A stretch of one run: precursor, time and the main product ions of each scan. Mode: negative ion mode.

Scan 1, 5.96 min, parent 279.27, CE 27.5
#M/Z,Height
82.87,2
234.23,2
243.11,2
259.30,5
261.18,100
262.27,15
279.19,2

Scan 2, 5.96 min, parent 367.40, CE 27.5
#M/Z,Height
274.15,7
277.23,4
290.25,2
292.76,5
293.38,15
309.22,4
310.21,35
311.20,5
322.29,3
323.15,4
325.30,2
334.44,2
335.18,7
336.21,2
339.43,8
349.40,100
350.35,14
351.19,12
352.25,13
353.34,4
361.17,5
367.45,3

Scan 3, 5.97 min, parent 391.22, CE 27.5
#M/Z,Height
299.21,100
317.25,46

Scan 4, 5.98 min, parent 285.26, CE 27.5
#M/Z,Height
83.04,4
109.06,4
123.00,6
134.95,2
137.03,4
149.16,3
159.07,10
161.09,5
163.07,2
172.23,2
174.00,79
175.09,5
189.20,13
199.01,2
201.24,15
202.17,2
205.17,3
229.25,3
239.20,3
255.29,4
257.25,3
265.29,9
266.54,8
267.20,100
268.14,18
283.21,2

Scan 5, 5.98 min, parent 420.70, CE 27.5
#M/Z,Height
154.17,15
255.40,16
278.92,14
282.25,10
283.10,18
285.16,55
287.43,14
296.70,10
303.42,13
313.30,38
327.38,27
328.15,10
329.25,36
345.35,44
346.40,16
347.05,13
348.12,14
349.32,19
363.15,28
375.38,22
377.58,53
378.31,29
387.25,96
388.21,50
389.19,39
390.53,17
391.24,32
392.43,11
393.43,55
399.50,12
401.26,40
401.87,16
403.30,100
405.42,45
419.18,18
420.34,22

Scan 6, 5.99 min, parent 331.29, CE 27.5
#M/Z,Height
313.31,100
314.30,15
331.25,3

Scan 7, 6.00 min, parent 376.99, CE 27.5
#M/Z,Height
259.20,100
285.22,25
303.21,90

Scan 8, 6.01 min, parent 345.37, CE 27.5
#M/Z,Height
313.25,100
314.20,24
331.25,5

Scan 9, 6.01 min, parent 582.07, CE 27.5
#M/Z,Height
435.27,100
461.27,5

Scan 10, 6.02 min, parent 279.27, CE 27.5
#M/Z,Height
259.26,6
261.20,100
262.31,19

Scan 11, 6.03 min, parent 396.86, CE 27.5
#M/Z,Height
255.59,4
265.10,3
279.20,8
287.26,6
288.61,4
294.57,3
325.11,3
338.22,3
339.01,3
340.65,7
341.87,10
349.36,4
351.31,10
353.21,15
354.26,6
355.18,3
358.29,2
365.39,6
366.14,10
367.09,5
369.16,100
370.23,29
377.40,9
379.22,20
380.82,4
382.31,2
396.59,8

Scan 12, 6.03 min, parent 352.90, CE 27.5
#M/Z,Height
151.27,4
182.92,5
203.37,3
205.08,6
210.99,8
234.20,4
235.13,10
239.01,6
256.73,5
261.14,5
264.07,9
265.26,9
269.16,3
278.05,7
279.15,11
281.19,7
293.17,8
293.87,4
295.11,26
296.03,4
308.19,6
309.31,21
310.26,8
313.31,14
320.47,13
324.59,16
325.30,21
334.29,14
335.22,22
336.18,82
337.38,100
338.38,13
339.37,7
347.20,26
348.44,13
353.17,17

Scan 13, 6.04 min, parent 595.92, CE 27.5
#M/Z,Height
241.36,6
299.26,3
315.09,11
328.99,5
381.78,2
410.46,3
434.71,3
435.42,84
453.46,3
463.29,100
464.39,40
465.52,2
501.11,2
505.35,98
506.34,33
513.50,5
520.10,4
522.42,5
527.27,2
533.79,3
537.50,3
541.65,6
546.61,5
550.84,5
552.11,7
552.95,3
558.53,3
560.37,3
562.69,5
564.77,12
567.45,4
576.50,10
577.35,10
578.57,7
579.54,10
596.12,3

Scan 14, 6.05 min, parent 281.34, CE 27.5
#M/Z,Height
237.01,2
244.41,8
260.38,5
262.21,100
263.27,18
264.25,6
281.39,9

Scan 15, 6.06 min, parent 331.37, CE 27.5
#M/Z,Height
313.32,100
314.23,18
331.26,4

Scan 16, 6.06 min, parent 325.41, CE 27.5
#M/Z,Height
128.28,2
145.09,3
169.86,6
183.01,100
184.00,35
196.85,8
198.04,3
199.11,4
206.29,3
211.93,2
225.10,6
227.23,4
239.15,2
249.08,3
253.07,4
253.99,5
256.28,6
261.42,9
265.17,3
268.21,3
279.18,2
281.08,6
282.10,2
292.50,5
293.27,3
296.65,11
297.43,40
298.40,12
304.83,7
306.28,10
307.33,63
308.25,11
310.16,5
325.32,54

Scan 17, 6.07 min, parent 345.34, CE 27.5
#M/Z,Height
313.31,100
314.24,17
331.30,3

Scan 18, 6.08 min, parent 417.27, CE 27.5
#M/Z,Height
325.28,44
343.29,100

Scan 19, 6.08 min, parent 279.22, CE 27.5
#M/Z,Height
234.05,5
235.15,5
259.35,3
261.19,100
262.30,22
279.22,2

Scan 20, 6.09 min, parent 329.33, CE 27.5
#M/Z,Height
231.25,8
251.17,3
285.23,100
286.37,5
311.32,12
312.31,3

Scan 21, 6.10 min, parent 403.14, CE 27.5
#M/Z,Height
149.00,14
285.30,17
311.22,8
313.29,87
314.38,17
329.18,33
331.53,2
385.38,4
387.24,100
388.32,27

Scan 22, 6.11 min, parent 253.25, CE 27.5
#M/Z,Height
83.00,1
124.89,1
127.01,1
151.04,1
156.04,1
177.02,1
178.51,1
194.07,1
194.99,1
195.91,1
209.10,10
210.13,1
217.16,1
223.56,1
225.24,2
233.34,1
235.22,25
236.23,2
238.17,1
253.16,100

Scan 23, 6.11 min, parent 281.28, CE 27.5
#M/Z,Height
82.98,4
96.68,7
107.95,2
128.88,2
141.18,6
141.82,2
151.30,14
206.79,3
208.24,8
209.07,14
221.16,5
222.10,5
224.15,14
235.04,2
237.10,6
248.01,2
249.08,13
251.18,7
260.19,8
262.36,88
263.31,100
264.21,38
265.27,5
266.32,8
278.27,4
281.31,93

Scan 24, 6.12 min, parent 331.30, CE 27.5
#M/Z,Height
313.31,100
314.31,22
331.27,5

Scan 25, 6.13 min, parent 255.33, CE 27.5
#M/Z,Height
111.05,1
121.10,3
172.18,1
193.11,1
193.89,1
196.97,1
198.04,1
199.07,1
201.06,1
208.18,1
208.81,1
211.11,5
213.29,1
219.08,1
221.95,1
223.18,2
223.96,2
225.12,1
226.17,1
227.08,1
227.95,2
236.27,10
237.21,17
238.26,4
255.22,100

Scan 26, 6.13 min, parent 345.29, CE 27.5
#M/Z,Height
313.24,100
314.31,21
331.23,5

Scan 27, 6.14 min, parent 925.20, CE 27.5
#M/Z,Height
406.33,3
487.17,14
488.10,2
494.29,4
656.16,2
663.19,49
664.19,11
665.29,4
836.98,86
837.64,100
838.55,5
863.72,10
895.26,3
903.80,18

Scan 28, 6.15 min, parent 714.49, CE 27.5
#M/Z,Height
253.21,47
254.30,6
281.17,100
282.21,11
450.23,14
451.29,2
478.28,7

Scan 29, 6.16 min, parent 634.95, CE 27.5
#M/Z,Height
237.19,7
255.24,27
256.35,4
263.22,26
279.26,11
280.20,6
281.23,7
282.41,11
283.25,24
303.39,5
335.36,15
351.25,25
352.38,39
353.39,56
354.40,12
365.42,6
366.40,5
367.41,13
368.76,4
369.38,36
378.45,100
379.41,22
392.50,13
393.79,6
394.45,17
395.56,4
586.67,12
587.59,7
602.66,34
603.81,15
604.69,91
605.64,31
613.67,6
615.71,13
616.58,11
617.61,8

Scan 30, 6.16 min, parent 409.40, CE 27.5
#M/Z,Height
335.27,100
336.31,23
349.28,3
352.31,4
353.32,2
365.08,2
391.26,25
392.34,7
394.43,3

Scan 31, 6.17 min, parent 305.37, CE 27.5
#M/Z,Height
205.09,2
206.08,3
207.16,4
233.33,2
260.21,15
261.23,100
262.36,11
277.12,8
285.30,3
286.27,9
287.26,28
288.24,7
303.22,9

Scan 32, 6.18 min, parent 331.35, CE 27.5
#M/Z,Height
313.30,100
314.29,23
331.27,5

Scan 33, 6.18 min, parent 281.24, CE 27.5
#M/Z,Height
97.02,3
113.02,5
148.58,7
153.08,5
161.16,3
172.09,3
184.18,3
188.96,8
224.64,6
236.09,4
237.06,13
240.42,2
250.65,4
254.22,2
262.31,42
263.29,100
264.23,14
281.24,67

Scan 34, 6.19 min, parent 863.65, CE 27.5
#M/Z,Height
283.35,13
419.38,11
420.38,5
432.91,6
540.25,52
541.35,6
547.06,6
579.46,5
581.30,27
582.37,6
599.43,9
603.97,7
690.20,6
701.61,5
708.25,28
709.40,9
715.52,34
716.74,10
741.63,100
742.60,46
771.76,5
775.37,8
785.51,22
786.65,12
800.52,57
801.66,14
810.63,8
822.29,20
823.59,42
824.64,22
832.45,6
833.77,9
845.55,7
846.41,12
852.43,5
854.52,6

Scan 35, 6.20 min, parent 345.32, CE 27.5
#M/Z,Height
313.23,100
314.29,24
331.30,5

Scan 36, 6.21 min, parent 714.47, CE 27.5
#M/Z,Height
253.17,49
254.25,2
281.30,100
282.29,8
450.29,14
478.48,4

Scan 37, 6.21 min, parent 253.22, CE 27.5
#M/Z,Height
89.23,1
94.88,1
97.01,1
98.52,2
119.97,1
165.13,1
167.12,1
177.13,1
192.05,1
207.22,2
209.24,4
220.85,3
223.01,2
233.71,6
235.11,29
236.30,3
238.06,1
244.54,2
253.25,100

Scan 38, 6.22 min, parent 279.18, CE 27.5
#M/Z,Height
234.36,4
235.30,3
243.31,2
259.22,8
260.33,3
261.21,100
262.25,11
279.31,6

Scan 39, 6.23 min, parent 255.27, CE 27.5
#M/Z,Height
133.96,1
149.10,1
153.07,1
163.19,1
174.07,1
193.19,1
197.05,1
209.86,1
211.06,6
213.01,1
223.04,3
227.13,1
236.01,5
237.06,32
238.25,3
251.32,2
255.16,100

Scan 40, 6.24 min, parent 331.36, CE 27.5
#M/Z,Height
313.33,100
314.34,16
331.27,3

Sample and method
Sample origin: Rattus norvegicus
MS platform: Thermo Q Exactive Orbitrap
Sample: method: negative mode, reversed phase C18-PFP; material: brain tissue; chromatography: Reversed phase; ACE Excel 2 C18-PFP (100 x 2.1mm, 2um)
Project: Cocaine administration and withdrawal
Accession: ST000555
